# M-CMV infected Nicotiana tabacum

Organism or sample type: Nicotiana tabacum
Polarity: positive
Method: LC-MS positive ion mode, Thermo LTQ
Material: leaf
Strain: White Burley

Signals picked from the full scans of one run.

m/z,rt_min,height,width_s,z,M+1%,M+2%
309.4,5.43,2.0e5,2,-,-,-
287.1,5.43,1.2e5,2,-,-,-
937.8,5.44,1.0e6,3,1,48,15
932.4,5.44,2.6e5,5,1,57,-
537.5,5.44,1.6e5,1,1,30,-
532.3,5.45,1.0e5,2,1,29,11
268.2,5.47,9.3e4,2,1,24,-
305.4,5.48,1.9e5,2,-,-,-
316.1,5.48,1.2e5,2,1,33,-
289.3,5.49,2.4e6,2,1,20,3
306.1,5.49,1.5e6,2,1,19,2
635.3,5.49,1.3e6,2,1,47,10
329.4,5.49,1.0e6,2,1,17,3
271.3,5.49,9.2e5,2,1,24,4
323.4,5.49,3.2e5,2,-,-,-
324.1,5.49,2.9e5,2,1,25,-
634.7,5.49,2.8e5,3,-,-,-
577.4,5.49,2.3e5,3,-,-,-
303.4,5.49,1.2e5,2,-,-,-
992.7,5.49,7.7e4,3,1,64,-
794.4,5.50,4.2e5,3,1,40,13
681.7,5.50,1.1e5,7,-,-,-
799.8,5.51,6.6e5,3,1,41,12
654.2,5.52,8.8e4,1,1,50,-
553.9,5.52,7.4e4,2,-,-,-
379.2,5.52,3.7e5,2,1,24,6
324.1,5.53,1.3e5,2,-,-,-
677.7,5.53,9.1e4,3,1,43,23
758.7,5.54,1.1e5,5,-,-,-
963.9,5.55,9.7e4,5,1,56,28
332.3,5.60,2.0e5,2,1,25,-
904.0,5.60,7.0e4,22,-,-,-
681.2,5.60,7.0e4,7,-,-,-
699.7,5.61,1.9e5,15,-,-,-
887.8,5.61,8.3e4,4,-,-,-
721.8,5.61,7.4e4,11,1,54,-
790.5,5.61,7.3e4,16,-,-,-
682.1,5.62,1.9e5,7,1,40,-
687.8,5.62,1.1e5,10,1,44,-
706.2,5.62,8.7e4,4,-,-,-
444.2,5.66,3.2e5,2,1,24,6
700.6,5.66,2.6e5,25,-,-,-
538.2,5.67,7.3e4,2,1,44,-
536.2,5.67,2.3e5,2,1,46,-
888.4,5.68,1.4e5,11,-,-,-
880.4,5.68,7.1e4,4,-,-,-
412.2,5.69,1.7e5,2,1,35,6
705.9,5.70,8.1e4,7,-,-,-
915.7,5.71,7.0e4,6,1,42,-
256.4,5.72,1.7e5,2,1,17,-
601.5,5.72,8.0e4,2,-,-,-
612.5,5.72,7.7e4,7,1,42,-
306.1,5.73,2.7e5,2,1,23,-
701.6,5.73,1.3e5,25,1,50,-
880.0,5.75,9.3e4,4,-,-,-
630.4,5.76,1.9e5,3,1,45,13
777.8,5.76,1.6e5,5,-,-,-
772.3,5.76,1.1e5,4,-,-,-
635.7,5.76,8.7e4,3,1,45,-
282.4,5.76,8.3e4,2,1,25,-
348.2,5.77,1.8e6,2,1,22,3
683.0,5.77,1.0e6,2,1,30,9
353.4,5.77,7.0e5,2,1,18,3
914.1,5.77,8.7e4,6,-,-,-
880.4,5.81,8.9e4,5,-,-,-
778.8,5.82,9.2e4,8,-,-,-
779.8,5.82,7.6e4,6,1,31,22
756.7,5.84,1.3e5,4,1,43,21
782.7,5.86,1.6e5,3,1,51,-
880.0,5.86,1.0e5,5,-,-,-
941.8,5.86,9.8e4,5,1,59,29
813.8,5.87,1.6e5,2,1,42,23
775.8,5.88,2.4e5,3,1,47,-
804.8,5.88,8.3e4,6,1,51,-
803.8,5.91,1.1e5,6,-,-,-
551.5,5.92,1.1e5,2,1,46,10
599.3,5.92,7.6e4,2,-,-,-
568.6,5.93,9.1e4,2,1,56,17
889.6,5.95,7.5e4,12,-,-,-
680.3,5.96,2.8e5,3,1,44,18
284.4,5.97,1.7e5,2,1,22,-
663.7,5.97,1.5e5,4,1,59,-
939.8,5.98,5.8e5,4,1,53,18
934.6,5.98,1.4e5,4,1,50,-
391.2,6.00,4.0e5,2,1,23,9
934.3,6.00,1.3e5,4,1,57,-
413.4,6.00,1.0e5,2,1,23,-
775.8,6.00,5.9e5,3,1,48,14
770.4,6.01,3.3e5,3,1,47,14
388.2,6.02,1.4e5,2,1,30,7
376.2,6.03,2.6e6,2,1,22,3
96.0,6.03,3.5e5,6,-,-,-
359.3,6.03,1.3e5,2,1,26,-
739.0,6.03,1.9e6,2,1,37,-
381.4,6.03,9.2e5,2,1,20,3
888.4,6.06,1.1e5,8,-,-,-
890.5,6.06,9.6e4,12,1,60,-
796.4,6.07,2.5e5,4,1,45,19
96.1,6.07,2.0e5,2,-,-,-
666.4,6.07,7.4e4,4,1,67,-
801.8,6.08,9.1e5,3,-,-,-
593.6,6.08,7.6e4,2,1,36,-
965.9,6.09,1.1e5,2,1,53,-
802.8,6.11,4.8e5,4,-,-,-
826.4,6.11,2.1e5,3,1,43,29
805.0,6.11,1.0e7,3,-,-,-
395.2,6.11,9.3e6,3,1,25,4
811.2,6.11,5.1e6,2,1,48,-
411.7,6.11,1.1e6,3,-,-,-
417.5,6.11,4.7e5,3,1,21,4
827.0,6.11,9.9e4,2,-,-,-
806.8,6.12,7.6e6,3,-,-,-
412.0,6.12,1.2e6,3,1,16,3
394.6,6.12,8.2e5,3,-,-,-
410.7,6.12,5.5e5,1,-,-,-
409.5,6.12,1.7e5,2,-,-,-
814.4,6.12,1.5e5,2,-,-,-
800.9,6.12,9.1e4,3,-,-,-
880.3,6.13,1.0e5,17,-,-,-
610.4,6.15,3.4e5,5,1,40,-
589.6,6.15,2.8e5,3,1,31,14
879.9,6.15,1.2e5,4,-,-,-
612.3,6.15,1.1e5,3,1,43,19
888.2,6.15,1.1e5,4,-,-,-
904.1,6.15,1.0e5,5,1,39,-
965.9,6.16,1.5e5,4,1,57,-
960.5,6.16,7.9e4,3,1,48,-
608.5,6.17,2.7e5,4,1,53,-
95.9,6.18,2.5e5,3,-,-,-
881.1,6.18,1.3e5,8,-,-,-
967.9,6.18,8.5e4,4,1,49,23
890.5,6.19,1.4e5,8,1,53,-
888.6,6.19,1.2e5,7,1,71,-
914.4,6.19,2.0e5,7,1,44,-
634.5,6.19,1.6e5,4,1,37,-
790.5,6.22,1.4e5,16,-,-,-
931.8,6.23,2.3e5,2,1,46,21
926.5,6.23,1.5e5,3,1,48,26
903.9,6.24,1.0e5,10,-,-,-
880.3,6.25,1.5e5,7,1,47,-
700.5,6.26,1.9e5,9,1,53,24
764.4,6.26,1.2e5,2,1,52,-
160.9,6.26,1.7e5,8,-,-,-
699.7,6.26,9.1e4,10,-,-,-
887.8,6.26,7.9e4,4,-,-,-
638.6,6.28,1.4e5,5,1,40,-
880.7,6.28,1.0e5,3,-,-,-
186.8,6.29,2.0e5,4,-,-,-
87.0,6.30,2.8e5,4,-,-,-
198.9,6.32,1.9e5,10,1,21,-
95.6,6.33,4.1e5,4,-,-,-
93.0,6.35,1.3e5,9,-,-,-
96.7,6.36,3.8e6,14,1,4,1
84.0,6.36,9.5e4,20,-,-,-
181.9,6.36,8.6e4,7,-,-,-
195.8,6.39,3.0e5,18,-,-,-
95.6,6.45,2.4e5,4,-,-,-
304.1,6.46,1.1e5,47,-,-,-
198.0,6.53,1.0e5,45,-,-,-
195.1,6.66,7.3e4,19,-,-,-
